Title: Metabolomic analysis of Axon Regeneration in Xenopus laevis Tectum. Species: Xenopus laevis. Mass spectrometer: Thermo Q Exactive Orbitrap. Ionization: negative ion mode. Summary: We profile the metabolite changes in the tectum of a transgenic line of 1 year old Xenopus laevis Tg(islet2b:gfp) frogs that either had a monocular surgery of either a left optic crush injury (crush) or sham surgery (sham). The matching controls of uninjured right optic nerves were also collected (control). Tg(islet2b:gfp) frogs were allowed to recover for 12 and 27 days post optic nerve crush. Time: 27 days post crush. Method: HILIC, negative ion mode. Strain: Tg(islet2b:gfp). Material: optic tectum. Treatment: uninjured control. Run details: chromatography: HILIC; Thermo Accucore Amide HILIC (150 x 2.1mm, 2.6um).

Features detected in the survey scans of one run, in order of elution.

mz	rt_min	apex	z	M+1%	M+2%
196.9465	1.36	6.6e3	-	-	-
265.8775	1.36	6.1e3	-	-	-
213.9162	1.36	6.0e3	-	-	-
188.9326	1.36	5.5e3	-	-	-
325.1845	1.36	5.4e3	-	-	-
215.8768	1.36	5.4e3	-	-	-
153.8991	1.36	5.4e3	-	-	-
309.9586	1.36	5.2e3	-	-	-
220.8342	1.36	5.2e3	-	-	-
384.9358	1.36	5.2e3	-	-	-
311.1689	1.36	5.2e3	-	-	-
195.9055	1.36	5.1e3	-	-	-
206.9213	1.36	4.7e3	-	-	-
121.9430	1.36	4.5e3	-	-	-
145.9408	1.36	4.2e3	-	-	-
108.9345	1.36	3.9e3	-	-	-
292.8965	1.36	3.8e3	-	-	-
332.9222	1.36	3.7e3	-	-	-
203.8439	1.36	3.6e3	-	-	-
228.9939	1.36	3.5e3	-	-	-
196.8925	1.36	3.4e3	-	-	-
169.8731	1.36	3.4e3	-	-	-
145.9488	1.36	3.3e3	-	-	-
231.8103	1.36	3.3e3	-	-	-
202.8021	1.36	3.3e3	-	-	-
210.8670	1.36	3.0e3	-	-	-
163.9280	1.36	2.9e3	-	-	-
188.8575	1.36	2.8e3	-	-	-
145.8612	1.36	2.8e3	-	-	-
218.8810	1.36	2.8e3	-	-	-
339.2002	1.36	2.8e3	-	-	-
228.8208	1.36	2.7e3	-	-	-
343.8204	1.36	2.6e3	-	-	-
92.0058	1.37	4.9e4	-	-	-
245.8948	1.37	4.2e4	-	-	-
82.9706	1.37	4.0e4	-	-	-
129.9748	1.37	3.6e4	-	-	-
180.8990	1.37	3.6e4	-	-	-
207.9182	1.37	3.0e4	-	-	-
128.9585	1.37	2.8e4	-	-	-
196.8109	1.37	2.2e4	-	-	-
239.9035	1.37	2.2e4	-	-	-
257.8193	1.37	2.2e4	-	-	-
161.8749	1.37	2.2e4	-	-	-
142.8957	1.37	1.8e4	-	-	-
182.8961	1.37	1.6e4	-	-	-
305.9634	1.37	1.6e4	-	-	-
148.0065	1.37	1.5e4	-	-	-
249.8489	1.37	1.5e4	-	-	-
213.8828	1.37	1.4e4	-	-	-
199.8864	1.37	1.4e4	-	-	-
178.8149	1.37	1.4e4	-	-	-
178.9766	1.37	1.4e4	-	-	-
157.8703	1.37	1.4e4	-	-	-
177.8648	1.37	1.3e4	-	-	-
307.9609	1.37	1.3e4	-	-	-
166.8324	1.37	1.2e4	-	-	-
240.9020	1.37	1.1e4	-	-	-
176.8167	1.37	1.0e4	-	-	-
251.8459	1.37	9.7e3	-	-	-
263.1152	1.37	9.3e3	-	-	-
179.9021	1.37	8.8e3	-	-	-
138.0046	1.37	8.8e3	-	-	-
259.8164	1.37	8.4e3	-	-	-
82.9529	1.37	8.4e3	-	-	-
230.7661	1.37	8.1e3	-	-	-
197.9628	1.37	7.6e3	-	-	-
422.2305	1.37	7.3e3	-	-	-
126.8800	1.37	6.8e3	-	-	-
219.0966	1.37	6.8e3	-	-	-
238.8581	1.37	6.4e3	-	-	-
247.8926	1.37	5.5e3	-	-	-
174.8642	1.37	5.1e3	-	-	-
336.8591	1.37	5.1e3	-	-	-
232.8586	1.37	5.0e3	-	-	-
326.8302	1.37	4.8e3	-	-	-
226.8014	1.37	4.8e3	-	-	-
210.8836	1.37	4.4e3	-	-	-
170.9435	1.37	4.0e3	-	-	-
226.9782	1.37	4.0e3	-	-	-
163.8461	1.37	3.8e3	-	-	-
194.9238	1.37	3.7e3	-	-	-
275.9061	1.37	3.7e3	-	-	-
181.8993	1.37	3.7e3	-	-	-
161.8842	1.37	3.7e3	-	-	-
104.9527	1.37	3.4e3	-	-	-
184.9018	1.37	3.3e3	-	-	-
87.7266	1.37	3.2e3	-	-	-
284.0713	1.37	3.2e3	-	-	-
223.9117	1.37	3.0e3	-	-	-
163.8720	1.37	2.8e3	-	-	-
111.9780	1.37	2.8e3	-	-	-
175.9805	1.37	2.7e3	-	-	-
105.9592	1.39	1.0e4	-	-	-
245.8948	1.48	2.8e4	-	-	-
159.8778	1.48	2.1e4	-	-	-
239.9035	1.48	1.5e4	-	-	-
168.8862	1.48	1.1e4	-	-	-
188.8941	1.48	8.7e3	-	-	-
122.8929	1.48	5.0e3	-	-	-
170.8833	1.48	3.5e3	-	-	-
242.8960	1.48	2.8e3	-	-	-
190.9279	1.50	5.3e4	-	-	-
212.8843	1.50	4.0e4	-	-	-
198.8079	1.50	2.7e4	-	-	-
114.0163	1.50	2.5e4	-	-	-
129.9748	1.50	2.0e4	-	-	-
196.8109	1.50	1.9e4	-	-	-
157.8715	1.50	1.8e4	-	-	-
248.9605	1.50	1.6e4	-	-	-
158.8459	1.50	1.3e4	-	-	-
161.8749	1.50	1.2e4	-	-	-
146.9377	1.50	1.2e4	-	-	-
189.9310	1.50	9.4e3	-	-	-
240.9020	1.50	8.6e3	-	-	-
216.8837	1.50	7.7e3	-	-	-
316.9481	1.50	6.8e3	-	-	-
119.9459	1.50	6.5e3	-	-	-
215.8767	1.50	4.9e3	-	-	-
102.9556	1.50	4.7e3	-	-	-
213.9161	1.50	4.3e3	-	-	-
92.0058	1.51	4.4e4	-	-	-
93.0067	1.51	1.9e4	-	-	-
138.0045	1.56	1.2e4	-	-	-
159.8685	1.56	1.2e4	-	-	-
135.9700	1.56	1.2e4	-	-	-
343.8203	1.56	2.7e3	-	-	-
185.8651	1.58	5.3e4	-	-	-
212.8843	1.58	4.0e4	-	-	-
198.8079	1.58	3.8e4	-	-	-
114.0163	1.58	3.8e4	-	-	-
180.8990	1.58	3.3e4	-	-	-
257.8193	1.58	3.1e4	-	-	-
255.8222	1.58	2.8e4	-	-	-
196.8109	1.58	2.7e4	-	-	-
146.9651	1.58	2.5e4	-	-	-
137.0082	1.58	2.5e4	-	-	-
159.8779	1.58	2.3e4	-	-	-
186.8971	1.58	2.2e4	-	-	-
68.9944	1.58	2.2e4	-	-	-
197.8893	1.58	2.1e4	-	-	-
141.8671	1.58	2.0e4	-	-	-
207.9182	1.58	1.8e4	-	-	-
161.8749	1.58	1.6e4	-	-	-
91.0009	1.58	1.6e4	-	-	-
197.8026	1.58	1.3e4	-	-	-
143.8642	1.58	1.2e4	-	-	-
186.1030	1.58	1.0e4	-	-	-
224.9086	1.58	9.6e3	-	-	-
192.9282	1.58	8.0e3	-	-	-
240.9020	1.58	7.6e3	-	-	-
188.8941	1.58	7.4e3	-	-	-
199.8864	1.58	7.4e3	-	-	-
241.7579	1.58	7.3e3	-	-	-
213.8828	1.58	6.8e3	-	-	-
126.8800	1.58	6.7e3	-	-	-
236.0807	1.58	6.1e3	-	-	-
159.8860	1.58	5.8e3	-	-	-
239.7603	1.58	5.7e3	-	-	-
173.0843	1.58	5.2e3	-	-	-
202.8021	1.58	5.1e3	-	-	-
203.8440	1.58	5.0e3	-	-	-
169.8732	1.58	4.8e3	-	-	-
122.8930	1.58	4.8e3	-	-	-
265.8774	1.58	4.7e3	-	-	-
186.8635	1.58	4.5e3	-	-	-
163.8461	1.58	4.1e3	-	-	-
217.8772	1.58	4.1e3	-	-	-
245.9473	1.58	4.0e3	-	-	-
177.8441	1.58	3.9e3	-	-	-
181.8992	1.58	3.6e3	-	-	-
157.8622	1.58	3.3e3	-	-	-
189.8527	1.58	2.7e3	-	-	-
194.9881	1.60	9.7e3	-	-	-
408.1793	1.60	5.6e3	-	-	-
161.8490	1.60	4.3e3	-	-	-
325.8333	1.60	3.5e3	-	-	-
174.8642	1.60	3.3e3	-	-	-
195.8051	1.63	4.3e3	-	-	-
98.9056	1.65	7.8e3	-	-	-
193.8151	1.67	6.0e4	-	-	-
105.9593	1.67	1.5e4	-	-	-
159.8685	1.67	1.3e4	-	-	-
87.7265	1.67	3.1e3	-	-	-
132.8704	1.67	3.1e3	-	-	-
161.8840	1.67	2.7e3	-	-	-
138.8592	1.69	5.8e4	-	-	-
421.2270	1.69	5.6e4	1	21	6
185.8651	1.69	5.1e4	-	-	-
129.9748	1.69	4.8e4	-	-	-
82.9707	1.69	4.7e4	-	-	-
128.9586	1.69	4.7e4	-	-	-
180.8990	1.69	4.7e4	-	-	-
170.8701	1.69	3.6e4	-	-	-
248.9606	1.69	3.6e4	-	-	-
164.0040	1.69	2.9e4	-	-	-
158.8459	1.69	2.5e4	-	-	-
172.8672	1.69	2.4e4	-	-	-
142.8957	1.69	2.3e4	-	-	-
209.8334	1.69	2.3e4	-	-	-
